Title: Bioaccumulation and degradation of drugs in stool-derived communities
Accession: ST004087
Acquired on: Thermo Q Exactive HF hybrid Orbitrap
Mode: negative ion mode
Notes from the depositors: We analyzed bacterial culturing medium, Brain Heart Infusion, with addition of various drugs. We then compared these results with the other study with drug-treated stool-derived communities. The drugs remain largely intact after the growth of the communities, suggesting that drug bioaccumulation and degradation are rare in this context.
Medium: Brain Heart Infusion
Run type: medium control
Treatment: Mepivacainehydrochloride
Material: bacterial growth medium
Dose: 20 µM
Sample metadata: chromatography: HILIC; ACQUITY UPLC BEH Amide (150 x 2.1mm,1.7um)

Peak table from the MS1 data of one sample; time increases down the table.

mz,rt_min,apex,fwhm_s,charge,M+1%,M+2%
250.120,0.53,1.5e5,3,-,-,-
272.114,0.53,1.5e5,6,-,-,-
267.010,0.53,1.3e5,3,-,-,-
281.151,0.53,1.3e5,2,-,-,-
127.039,0.54,1.5e6,4,-,-,-
187.097,0.54,1.2e6,2,-,-,-
225.124,0.54,8.2e5,5,1,12,-
354.240,0.54,7.2e5,3,1,20,-
255.171,0.54,6.4e5,5,1,15,-
139.003,0.54,6.3e5,3,-,-,-
110.024,0.54,5.5e5,2,-,-,-
230.082,0.54,5.0e5,7,-,-,-
152.035,0.54,4.6e5,2,-,-,-
214.072,0.54,4.3e5,6,-,-,-
93.034,0.54,4.1e5,4,-,-,-
253.119,0.54,3.9e5,2,-,-,-
177.040,0.54,3.9e5,5,-,-,-
253.002,0.54,2.6e5,2,-,-,-
297.145,0.54,2.3e5,4,-,-,-
396.214,0.54,2.3e5,3,-,-,-
267.135,0.54,2.3e5,8,-,-,-
232.101,0.54,2.2e5,4,-,-,-
464.163,0.54,1.8e5,2,-,-,-
388.224,0.54,1.7e5,3,-,-,-
223.109,0.54,1.7e5,8,-,-,-
322.177,0.54,1.7e5,5,-,-,-
203.073,0.54,1.6e5,3,-,-,-
114.092,0.54,1.6e5,5,-,-,-
238.108,0.54,1.3e6,5,1,14,-
115.003,0.54,1.0e6,1,-,-,-
271.130,0.54,8.8e5,6,1,15,35
230.996,0.54,4.2e5,3,-,-,-
283.130,0.54,4.0e5,6,-,-,-
124.040,0.54,3.9e5,5,-,-,-
512.148,0.54,3.0e5,2,-,-,-
340.224,0.54,2.8e5,5,-,-,-
143.034,0.54,2.7e5,5,-,-,-
329.234,0.54,2.5e5,3,-,-,-
202.929,0.54,2.5e5,3,-,-,-
182.045,0.54,2.2e5,3,-,-,-
514.145,0.54,1.9e5,2,-,-,-
157.067,0.54,1.8e5,3,-,-,-
289.156,0.54,1.8e5,8,-,-,-
188.986,0.54,1.7e5,4,-,-,-
272.000,0.54,1.5e5,4,-,-,-
203.129,0.54,1.5e5,3,-,-,-
123.056,0.54,1.4e5,2,-,-,-
99.044,0.54,1.4e5,3,-,-,-
302.140,0.54,1.4e5,4,-,-,-
466.160,0.54,1.3e5,2,-,-,-
173.081,0.55,6.0e5,5,-,-,-
355.128,0.55,3.2e5,3,-,-,-
188.897,0.55,3.0e5,3,-,-,-
358.166,0.55,2.9e5,6,-,-,-
299.197,0.55,2.6e5,2,-,-,-
164.986,0.55,2.2e5,6,-,-,-
242.103,0.55,1.9e5,7,-,-,-
190.894,0.55,1.9e5,3,-,-,-
126.019,0.56,7.5e5,2,-,-,-
242.013,0.56,6.8e5,3,-,-,-
330.135,0.56,5.5e5,2,-,-,-
309.146,0.56,3.2e5,3,-,-,-
71.013,0.56,3.1e5,4,-,-,-
317.172,0.56,2.7e5,5,-,-,-
396.250,0.56,1.8e5,3,-,-,-
252.948,0.56,1.7e5,5,-,-,-
278.103,0.56,1.7e5,7,-,-,-
278.140,0.56,1.6e5,4,-,-,-
319.166,0.56,1.4e5,6,-,-,-
139.006,0.56,1.4e5,4,-,-,-
94.029,0.56,1.3e5,11,-,-,-
285.182,0.56,7.1e5,4,1,13,-
228.124,0.56,7.1e5,5,1,15,-
182.009,0.56,6.1e5,5,-,-,-
250.108,0.56,4.7e5,3,-,-,-
241.156,0.56,2.3e5,7,-,-,-
143.071,0.56,2.3e5,6,-,-,-
309.125,0.56,1.8e5,4,-,-,-
329.172,0.56,1.7e5,5,-,-,-
109.040,0.56,1.7e5,4,-,-,-
245.094,0.56,1.7e5,2,-,-,-
117.049,0.56,1.6e5,3,-,-,-
266.016,0.56,1.4e5,9,-,-,-
258.098,0.56,1.3e5,6,-,-,-
271.109,0.56,1.3e5,6,-,-,-
95.024,0.57,8.1e5,4,-,-,-
153.030,0.57,7.1e5,2,-,-,-
167.034,0.57,6.9e5,4,-,-,-
275.140,0.57,5.6e5,4,-,-,-
138.019,0.57,3.0e5,3,-,-,-
257.984,0.57,2.6e5,4,-,-,-
315.099,0.57,2.0e5,4,-,-,-
321.146,0.57,1.9e5,4,-,-,-
341.111,0.57,1.6e5,5,-,-,-
437.291,0.57,1.5e5,3,-,-,-
179.046,0.57,1.4e5,5,-,-,-
249.007,0.57,1.4e5,3,-,-,-
196.098,0.57,1.4e5,9,-,-,-
407.072,0.57,1.3e5,2,-,-,-
131.046,0.57,1.3e5,5,-,-,-
216.980,0.58,4.2e5,5,-,-,-
205.073,0.58,4.2e5,5,-,-,-
249.153,0.58,3.5e5,5,-,-,-
305.151,0.58,1.6e5,6,-,-,-
208.061,0.58,1.4e5,6,-,-,-
159.066,0.58,5.5e5,3,-,-,-
185.042,0.58,3.0e5,4,-,-,-
273.088,0.58,2.8e5,6,-,-,-
207.051,0.58,2.5e5,5,-,-,-
143.051,0.58,2.2e5,3,-,-,-
147.044,0.58,2.0e5,5,-,-,-
71.049,0.58,1.3e5,3,-,-,-
271.166,0.59,9.1e5,7,1,18,-
174.059,0.59,3.9e5,6,-,-,-
279.109,0.59,3.8e5,3,-,-,-
244.028,0.59,3.3e5,3,-,-,-
345.080,0.59,2.1e5,2,-,-,-
184.043,0.59,2.0e5,6,-,-,-
245.007,0.59,1.7e5,2,-,-,-
326.209,0.59,1.6e5,6,-,-,-
157.011,0.59,1.4e5,3,-,-,-
250.941,0.59,1.3e5,3,-,-,-
186.023,0.60,1.2e6,5,1,9,-
260.970,0.60,1.0e6,3,-,-,-
257.114,0.60,8.8e5,4,1,11,-
229.033,0.60,8.5e5,3,-,-,-
323.099,0.60,7.6e5,2,-,-,-
198.077,0.60,3.2e5,7,-,-,-
301.974,0.60,3.2e5,2,-,-,-
202.072,0.60,3.0e5,5,-,-,-
108.045,0.60,2.8e5,5,-,-,-
199.072,0.60,2.7e5,3,-,-,-
377.018,0.60,2.6e5,2,-,-,-
333.028,0.60,2.4e5,2,-,-,-
451.293,0.60,2.3e5,6,1,38,-
274.093,0.60,2.2e5,5,-,-,-
212.038,0.60,2.1e5,5,-,-,-
199.978,0.60,1.8e5,4,-,-,-
290.161,0.60,1.8e5,2,-,-,-
241.029,0.60,1.8e5,8,-,-,-
175.097,0.60,1.6e5,5,-,-,-
264.018,0.60,1.5e5,11,-,-,-
275.039,0.60,1.3e5,3,-,-,-
227.092,0.60,1.3e5,3,-,-,-
289.974,0.60,1.3e5,2,-,-,-
382.199,0.61,1.5e6,6,1,19,-
305.114,0.61,1.2e6,6,1,18,-
142.032,0.61,1.2e6,4,-,-,-
220.098,0.61,7.0e5,6,1,17,-
295.086,0.61,3.5e5,3,-,-,-
78.985,0.61,3.1e5,3,-,-,-
262.109,0.61,3.0e5,7,-,-,-
272.093,0.61,2.9e5,10,-,-,-
204.070,0.61,2.4e5,7,-,-,-
339.156,0.61,2.3e5,6,-,-,-
334.151,0.61,1.8e5,3,-,-,-
421.162,0.61,1.8e5,2,-,-,-
257.151,0.61,1.3e6,6,1,14,-
228.033,0.61,5.6e5,5,-,-,-
202.965,0.61,5.2e5,2,-,-,-
303.156,0.61,4.1e5,7,-,-,-
171.027,0.61,3.9e5,3,-,-,-
206.997,0.61,3.4e5,5,-,-,-
180.030,0.61,2.7e5,6,-,-,-
128.071,0.61,2.6e5,8,-,-,-
245.097,0.61,2.4e5,3,-,-,-
123.019,0.61,2.1e5,4,-,-,-
185.962,0.61,2.0e5,3,-,-,-
331.178,0.61,1.7e5,8,-,-,-
140.071,0.61,1.5e5,9,-,-,-
295.130,0.61,1.5e5,4,-,-,-
111.957,0.61,1.4e5,6,-,-,-
224.056,0.61,1.4e5,5,-,-,-
209.082,0.61,1.3e5,8,-,-,-
220.061,0.61,1.3e5,6,-,-,-
180.981,0.62,4.2e5,7,-,-,-
283.166,0.62,2.9e5,7,-,-,-
240.085,0.62,2.6e5,3,-,-,-
288.109,0.62,2.5e5,3,-,-,-
216.124,0.62,1.8e5,9,-,-,-
345.203,0.62,1.7e5,3,-,-,-
303.138,0.62,1.3e5,6,-,-,-
363.156,0.62,1.3e5,5,-,-,-
286.091,0.63,1.8e5,5,-,-,-
227.104,0.63,1.7e5,8,-,-,-
371.144,0.63,1.3e5,7,-,-,-
139.051,0.64,9.9e5,3,-,-,-
125.024,0.64,4.4e5,5,-,-,-
178.965,0.64,3.9e5,3,-,-,-
445.195,0.64,2.0e5,3,-,-,-
293.097,0.64,1.9e5,7,-,-,-
318.028,0.64,1.7e5,4,-,-,-
286.141,0.64,1.5e5,8,-,-,-
173.045,0.64,1.4e5,4,-,-,-
320.146,0.64,1.2e6,4,1,12,-
189.858,0.64,1.2e6,7,-,-,-
144.045,0.64,8.0e5,5,-,-,-
334.162,0.64,4.7e5,4,-,-,-
235.093,0.64,3.4e5,3,-,-,-
349.137,0.64,2.7e5,3,-,-,-
